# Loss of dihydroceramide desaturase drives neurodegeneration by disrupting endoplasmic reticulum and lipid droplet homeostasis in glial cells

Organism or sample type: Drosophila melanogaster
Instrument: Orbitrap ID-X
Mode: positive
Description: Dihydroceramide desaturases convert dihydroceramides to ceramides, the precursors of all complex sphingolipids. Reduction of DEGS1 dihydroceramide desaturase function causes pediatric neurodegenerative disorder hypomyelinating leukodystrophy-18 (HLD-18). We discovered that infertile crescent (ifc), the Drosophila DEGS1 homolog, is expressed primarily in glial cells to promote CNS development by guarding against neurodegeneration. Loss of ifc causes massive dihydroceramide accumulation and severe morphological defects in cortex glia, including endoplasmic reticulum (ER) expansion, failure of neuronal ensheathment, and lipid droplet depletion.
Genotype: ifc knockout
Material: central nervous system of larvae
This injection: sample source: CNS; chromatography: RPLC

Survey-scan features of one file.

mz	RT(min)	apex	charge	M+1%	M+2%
892.542	0.23	9.2e4	1	59	-
415.212	0.23	9.1e4	-	-	-
766.532	0.23	9.1e4	-	-	-
241.202	0.23	8.9e4	-	-	-
321.315	0.23	8.7e4	-	-	-
716.437	0.23	8.6e4	-	-	-
221.176	0.23	8.5e4	-	-	-
700.427	0.23	8.1e4	1	66	-
644.494	0.23	8.0e4	-	-	-
722.505	0.23	7.9e4	-	-	-
267.218	0.23	7.8e4	-	-	-
291.218	0.23	7.8e4	-	-	-
336.326	0.23	7.6e4	-	-	-
612.374	0.23	7.5e4	-	-	-
239.187	0.23	7.3e4	-	-	-
254.186	0.23	7.1e4	-	-	-
222.196	0.23	7.1e4	-	-	-
265.239	0.23	7.0e4	-	-	-
980.594	0.23	6.9e4	-	-	-
281.270	0.23	6.7e4	-	-	-
876.532	0.23	6.6e4	-	-	-
292.250	0.23	6.6e4	-	-	-
222.160	0.23	6.6e4	-	-	-
656.401	0.23	6.6e4	-	-	-
293.234	0.23	6.5e4	-	-	-
317.234	0.23	6.5e4	-	-	-
810.557	0.23	6.5e4	-	-	-
432.280	0.23	6.4e4	-	-	-
205.134	0.23	6.2e4	-	-	-
254.223	0.23	6.2e4	-	-	-
854.584	0.23	6.1e4	-	-	-
295.249	0.23	6.0e4	-	-	-
265.202	0.23	6.0e4	-	-	-
248.176	0.23	6.0e4	-	-	-
235.181	0.23	5.8e4	-	-	-
924.647	0.23	5.7e4	-	-	-
678.479	0.23	5.7e4	-	-	-
634.453	0.23	5.5e4	-	-	-
476.307	0.23	5.4e4	-	-	-
263.187	0.23	5.4e4	-	-	-
688.521	0.23	5.4e4	-	-	-
210.160	0.23	5.3e4	-	-	-
237.171	0.23	5.2e4	-	-	-
341.305	0.23	5.2e4	-	-	-
235.192	0.23	5.0e4	-	-	-
264.218	0.23	4.9e4	-	-	-
217.145	0.23	4.9e4	-	-	-
219.160	0.23	4.8e4	-	-	-
266.186	0.23	4.8e4	-	-	-
348.312	0.23	4.7e4	-	-	-
220.181	0.23	4.6e4	-	-	-
294.218	0.23	4.6e4	-	-	-
520.333	0.23	4.5e4	-	-	-
269.233	0.23	4.4e4	-	-	-
209.176	0.23	4.4e4	-	-	-
213.160	0.23	4.3e4	-	-	-
321.265	0.23	4.3e4	-	-	-
321.229	0.23	4.1e4	-	-	-
307.213	0.23	4.1e4	-	-	-
238.155	0.23	4.0e4	-	-	-
952.578	0.23	3.9e4	-	-	-
210.134	0.25	2.2e5	-	-	-
268.104	0.25	9.3e4	-	-	-
294.265	0.25	8.2e4	-	-	-
256.202	0.25	5.8e4	-	-	-
207.149	0.25	5.1e4	-	-	-
396.899	0.25	3.2e5	-	-	-
594.845	0.25	2.7e5	-	-	-
616.827	0.25	1.3e5	-	-	-
814.773	0.25	6.2e4	-	-	-
808.756	0.25	4.5e4	-	-	-
632.792	0.25	4.1e4	-	-	-
660.791	0.25	3.8e4	-	-	-
770.809	0.26	1.9e5	1	7	-
792.791	0.26	1.1e5	-	-	-
968.754	0.26	8.1e4	-	-	-
990.736	0.26	5.4e4	-	-	-
1320.682	0.26	5.1e4	-	-	-
376.893	0.26	4.0e4	-	-	-
984.721	0.26	3.8e4	-	-	-
946.772	0.26	1.4e5	-	-	-
405.847	0.26	8.1e4	-	-	-
1144.718	0.26	6.1e4	-	-	-
466.817	0.27	2.0e5	1	18	-
490.817	0.27	1.2e5	1	23	-
484.828	0.27	6.8e4	-	-	-
467.801	0.27	4.8e4	-	-	-
527.859	0.27	4.6e4	-	-	-
495.796	0.27	4.0e4	-	-	-
273.917	0.27	3.9e4	-	-	-
581.811	0.29	6.4e4	-	-	-
212.139	0.30	4.7e4	-	-	-
260.152	0.32	5.6e4	-	-	-
1168.888	0.32	3.8e4	-	-	-
293.129	0.33	2.8e5	1	13	64
287.200	0.35	2.0e5	1	15	33
216.126	0.36	7.2e4	1	15	36
390.882	0.37	1.2e5	-	-	-
255.945	0.37	9.5e4	-	-	-
531.408	0.38	1.4e5	-	-	-
576.466	0.38	1.3e5	-	-	-
758.569	0.38	9.8e4	-	-	-
732.553	0.38	6.2e4	-	-	-
744.554	0.38	5.4e4	-	-	-
718.538	0.38	4.8e4	-	-	-
576.466	0.46	4.2e4	-	-	-
1122.736	0.60	8.9e4	-	-	-
1116.720	0.65	4.0e4	-	-	-
1078.772	0.70	1.1e5	-	-	-
1298.700	0.70	5.5e4	-	-	-
924.791	0.71	1.8e5	-	-	-
925.885	0.73	9.9e4	-	-	-
1101.848	0.74	5.6e4	-	-	-
566.846	0.75	1.7e5	-	-	-
1145.812	0.75	6.8e4	-	-	-
947.866	0.76	1.3e5	-	-	-
764.792	0.76	9.7e4	-	-	-
969.848	0.76	8.0e4	-	-	-
742.811	0.76	7.4e4	-	-	-
794.979	0.76	4.1e4	-	-	-
528.899	0.77	2.6e5	-	-	-
1056.791	0.77	6.2e4	-	-	-
704.863	0.79	2.0e5	-	-	-
1123.830	0.79	8.7e4	-	-	-
1321.776	0.79	4.7e4	-	-	-
970.942	0.79	4.4e4	-	-	-
397.993	0.81	1.3e5	-	-	-
222.029	0.82	7.6e4	-	-	-
902.809	0.82	1.8e5	-	-	-
880.827	0.82	1.3e5	-	-	-
749.921	0.82	1.2e5	-	-	-
1299.794	0.83	5.1e4	-	-	-
962.739	0.84	5.5e4	-	-	-
771.903	0.85	1.1e5	-	-	-
940.757	0.85	6.3e4	-	-	-
1254.736	0.86	6.1e4	-	-	-
1276.718	0.87	6.6e4	-	-	-
573.957	0.87	9.6e4	-	-	-
1100.754	0.88	1.1e5	-	-	-
610.810	0.88	6.6e4	-	-	-
1138.702	0.89	4.2e4	-	-	-
198.953	0.97	5.9e4	-	-	-
588.828	1.04	1.2e5	1	4	5
412.864	1.13	9.6e4	-	-	-
786.774	1.14	7.1e4	-	-	-
630.071	1.21	4.2e4	-	-	-
981.998	1.21	3.8e4	-	-	-
608.089	1.21	2.9e5	1	24	6
784.053	1.21	8.3e4	1	24	-
653.147	1.21	7.4e4	1	20	-
806.035	1.21	4.6e4	1	23	-
960.017	1.21	4.3e4	1	29	-
387.720	1.22	8.2e4	2	40	-
405.010	1.22	7.7e4	-	-	-
666.132	1.23	6.7e4	-	-	-
712.417	1.23	5.4e4	2	77	-
584.089	1.23	5.0e4	-	-	-
1213.989	1.23	4.2e4	-	-	-
840.080	1.23	1.8e5	1	28	6
1016.044	1.23	6.7e4	1	34	-
1038.026	1.23	6.2e4	1	24	-
862.062	1.23	5.8e4	1	24	-
529.385	1.24	2.8e5	1	32	6
385.342	1.24	1.7e5	1	24	-
265.196	1.24	1.4e5	2	33	-
424.306	1.24	1.4e5	1	32	-
315.204	1.24	1.2e5	2	29	-
529.309	1.24	5.8e4	-	-	-
552.302	1.24	3.8e4	-	-	-
612.965	1.24	6.4e4	-	-	-
335.074	1.24	5.1e4	-	-	-
810.911	1.24	4.0e4	-	-	-
489.115	1.25	1.2e5	1	17	-
260.053	1.25	6.8e4	-	-	-
306.095	1.25	6.7e4	-	-	-
634.947	1.25	6.5e4	-	-	-
437.001	1.25	6.4e4	-	-	-
613.159	1.25	4.9e4	1	29	-
428.037	1.26	3.1e5	1	13	-
458.983	1.26	6.4e4	-	-	-
364.065	1.26	6.2e4	-	-	-
402.742	1.26	5.1e4	-	-	-
225.016	1.26	5.0e4	-	-	-
477.309	1.26	4.2e4	-	-	-
684.256	1.26	4.0e4	-	-	-
362.759	1.26	2.5e5	2	43	-
345.238	1.26	2.4e5	1	22	-
283.166	1.26	1.2e5	2	34	-
352.063	1.26	1.2e5	-	-	-
804.514	1.26	1.2e5	1	48	37
239.225	1.26	9.7e4	-	-	-
456.793	1.26	8.1e4	2	60	-
447.068	1.26	5.9e4	-	-	-
529.810	1.26	5.6e4	-	-	-
324.217	1.26	4.9e4	-	-	-
432.280	1.26	4.9e4	-	-	-
480.965	1.26	4.1e4	-	-	-
324.059	1.26	3.8e4	-	-	-
768.537	1.27	3.0e5	1	42	-
455.348	1.27	1.5e5	1	29	-
406.785	1.27	1.5e5	2	39	-
322.212	1.27	1.1e5	2	40	-
579.340	1.27	7.6e4	1	27	-
228.178	1.27	6.8e4	2	33	-
643.416	1.27	6.8e4	1	43	-
290.174	1.27	6.2e4	-	-	-
318.912	1.27	4.1e4	-	-	-
217.129	1.28	1.4e5	-	-	-
496.349	1.28	1.2e5	1	30	-
247.140	1.28	1.0e5	-	-	-
239.106	1.28	9.8e4	-	-	-
230.186	1.28	8.4e4	-	-	-
256.850	1.28	7.2e4	3	44	-
216.063	1.28	6.8e4	-	-	-
261.156	1.28	6.5e4	-	-	-
460.853	1.28	4.7e4	-	-	-
388.181	1.28	4.2e4	-	-	-
203.150	1.28	4.0e4	-	-	-
276.217	1.28	2.8e5	1	19	-
502.824	1.28	1.2e5	-	-	-
622.783	1.28	8.9e4	-	-	-
450.019	1.28	6.7e4	-	-	-
360.150	1.28	6.6e4	-	-	-
602.793	1.28	4.6e4	-	-	-
283.019	1.29	2.0e5	1	9	-
370.052	1.29	1.2e5	-	-	-
586.378	1.29	7.7e4	-	-	-
524.806	1.29	7.6e4	-	-	-
216.985	1.29	7.6e4	-	-	-
392.034	1.29	7.0e4	-	-	-
527.158	1.29	6.1e4	-	-	-
217.105	1.29	5.1e4	-	-	-
724.981	1.29	4.7e4	-	-	-
425.214	1.29	4.3e4	-	-	-
305.001	1.30	2.2e5	-	-	-
605.023	1.30	1.5e5	-	-	-
424.960	1.30	7.1e4	-	-	-
563.051	1.30	4.7e4	-	-	-
582.765	1.30	4.7e4	-	-	-
212.176	1.30	4.6e4	-	-	-
260.027	1.30	1.9e5	-	-	-
462.806	1.30	1.7e5	-	-	-
340.894	1.30	1.4e5	-	-	-
238.045	1.30	1.0e5	-	-	-
662.981	1.30	7.1e4	-	-	-
493.995	1.30	5.6e4	-	-	-
580.720	1.30	5.5e4	-	-	-
362.876	1.31	3.0e5	-	-	-
241.155	1.31	2.9e5	-	-	-
352.055	1.31	2.8e5	-	-	-
543.023	1.31	2.4e5	-	-	-
600.981	1.31	2.3e5	-	-	-
585.374	1.31	2.1e5	-	-	-
320.865	1.31	1.9e5	-	-	-
658.893	1.31	1.8e5	-	-	-
426.829	1.31	1.7e5	-	-	-
484.788	1.31	1.7e5	-	-	-
602.978	1.31	1.6e5	-	-	-
384.858	1.31	1.5e5	-	-	-
266.878	1.31	1.5e5	-	-	-
762.621	1.31	1.4e5	-	-	-
483.020	1.31	1.3e5	-	-	-
765.579	1.31	1.2e5	-	-	-
752.710	1.31	1.1e5	-	-	-
390.249	1.31	1.1e5	-	-	-
769.573	1.31	1.1e5	-	-	-
244.896	1.31	1.1e5	-	-	-
755.668	1.31	1.1e5	-	-	-
542.747	1.31	1.0e5	-	-	-
660.661	1.31	1.0e5	-	-	-
658.940	1.31	1.0e5	-	-	-
224.906	1.31	9.9e4	-	-	-
431.995	1.31	9.0e4	-	-	-
660.937	1.31	8.2e4	-	-	-
750.713	1.31	8.1e4	-	-	-
545.020	1.31	7.8e4	-	-	-
258.865	1.31	7.6e4	-	-	-
602.702	1.31	7.4e4	-	-	-
420.834	1.31	7.3e4	-	-	-
926.428	1.31	7.1e4	-	-	-
629.401	1.31	6.7e4	-	-	-
290.232	1.31	5.9e4	-	-	-
322.863	1.31	5.0e4	-	-	-
518.673	1.32	3.1e5	-	-	-
342.800	1.32	3.0e5	-	-	-
460.714	1.32	3.0e5	-	-	-
606.569	1.32	2.8e5	-	-	-
370.741	1.32	2.6e5	-	-	-
688.554	1.32	2.6e5	-	-	-
692.548	1.32	2.6e5	-	-	-
550.608	1.32	2.5e5	-	-	-
608.566	1.32	2.5e5	-	-	-
374.037	1.32	2.5e5	-	-	-
402.803	1.32	2.4e5	-	-	-
656.895	1.32	2.4e5	-	-	-
600.658	1.32	2.4e5	-	-	-
782.442	1.32	2.4e5	-	-	-
596.664	1.32	2.3e5	-	-	-
546.614	1.32	2.3e5	-	-	-
300.876	1.32	2.3e5	-	-	-
750.507	1.32	2.3e5	-	-	-
658.616	1.32	2.2e5	-	-	-
486.658	1.32	2.2e5	-	-	-
842.445	1.32	2.1e5	-	-	-
714.578	1.32	2.0e5	-	-	-
844.442	1.32	2.0e5	-	-	-
344.844	1.32	2.0e5	-	-	-
780.445	1.32	2.0e5	-	-	-
460.762	1.32	1.9e5	-	-	-
481.023	1.32	1.9e5	-	-	-
716.575	1.32	1.9e5	-	-	-
376.732	1.32	1.8e5	-	-	-
458.765	1.32	1.8e5	-	-	-
864.427	1.32	1.7e5	-	-	-
772.532	1.32	1.7e5	-	-	-
565.005	1.32	1.6e5	-	-	-
784.439	1.32	1.6e5	-	-	-
628.599	1.32	1.6e5	-	-	-
622.963	1.32	1.5e5	-	-	-
767.576	1.32	1.5e5	-	-	-
494.646	1.32	1.5e5	-	-	-
654.622	1.32	1.5e5	-	-	-
333.965	1.32	1.5e5	-	-	-
846.439	1.32	1.5e5	-	-	-
770.535	1.32	1.5e5	-	-	-
552.605	1.32	1.4e5	-	-	-
576.679	1.32	1.3e5	-	-	-
774.530	1.32	1.3e5	-	-	-
402.755	1.32	1.3e5	-	-	-
436.688	1.32	1.3e5	-	-	-
542.975	1.32	1.3e5	-	-	-
904.445	1.32	1.3e5	-	-	-
318.773	1.32	1.3e5	-	-	-
518.720	1.32	1.3e5	-	-	-
694.546	1.32	1.3e5	-	-	-
686.557	1.32	1.3e5	-	-	-
284.841	1.32	1.2e5	-	-	-
578.628	1.32	1.2e5	-	-	-
740.877	1.32	1.2e5	-	-	-
680.922	1.32	1.2e5	-	-	-
442.816	1.32	1.2e5	-	-	-
654.898	1.32	1.2e5	-	-	-
682.919	1.32	1.2e5	-	-	-
868.421	1.32	1.2e5	-	-	-
906.442	1.32	1.2e5	-	-	-
924.383	1.32	1.1e5	-	-	-
840.448	1.32	1.0e5	-	-	-
779.484	1.32	1.0e5	-	-	-
810.510	1.32	1.0e5	-	-	-
380.816	1.32	1.0e5	-	-	-
624.960	1.32	9.7e4	-	-	-
578.676	1.32	9.3e4	-	-	-
772.812	1.32	9.2e4	-	-	-
500.775	1.32	9.0e4	-	-	-
476.748	1.32	8.9e4	-	-	-
948.409	1.32	8.9e4	-	-	-
598.937	1.32	8.6e4	-	-	-
600.705	1.32	8.5e4	-	-	-
774.810	1.32	8.2e4	-	-	-
738.880	1.32	8.0e4	-	-	-
520.765	1.32	7.5e4	-	-	-
718.572	1.32	7.1e4	-	-	-
812.507	1.32	6.8e4	-	-	-
520.670	1.32	6.5e4	-	-	-
428.699	1.32	3.1e5	-	-	-
442.722	1.32	3.0e5	-	-	-
656.619	1.32	2.9e5	-	-	-
538.705	1.32	2.7e5	-	-	-
500.681	1.32	2.6e5	-	-	-
748.510	1.32	2.4e5	-	-	-
438.728	1.32	2.3e5	-	-	-
330.227	1.32	2.2e5	-	-	-
258.170	1.32	2.2e5	-	-	-
498.684	1.32	2.1e5	-	-	-
366.826	1.32	2.0e5	-	-	-
322.858	1.32	2.0e5	-	-	-
558.639	1.32	1.9e5	-	-	-
604.572	1.32	1.9e5	-	-	-
542.699	1.32	1.8e5	-	-	-
478.702	1.32	1.7e5	-	-	-
391.780	1.32	1.6e5	2	48	-
746.513	1.32	1.6e5	-	-	-
610.563	1.32	1.6e5	-	-	-
556.643	1.32	1.6e5	-	-	-
420.743	1.32	1.5e5	-	-	-
866.424	1.32	1.5e5	-	-	-
300.217	1.32	1.5e5	-	-	-
484.741	1.32	1.5e5	-	-	-
502.678	1.32	1.5e5	-	-	-
616.598	1.32	1.4e5	-	-	-
198.862	1.32	1.4e5	-	-	-
640.625	1.32	1.3e5	-	-	-
642.622	1.32	1.3e5	-	-	-
666.525	1.32	1.3e5	-	-	-
444.719	1.32	1.3e5	-	-	-
636.587	1.32	1.2e5	-	-	-
660.613	1.32	1.1e5	-	-	-
544.617	1.32	1.1e5	-	-	-
714.854	1.32	1.1e5	-	-	-
336.834	1.32	1.0e5	-	-	-
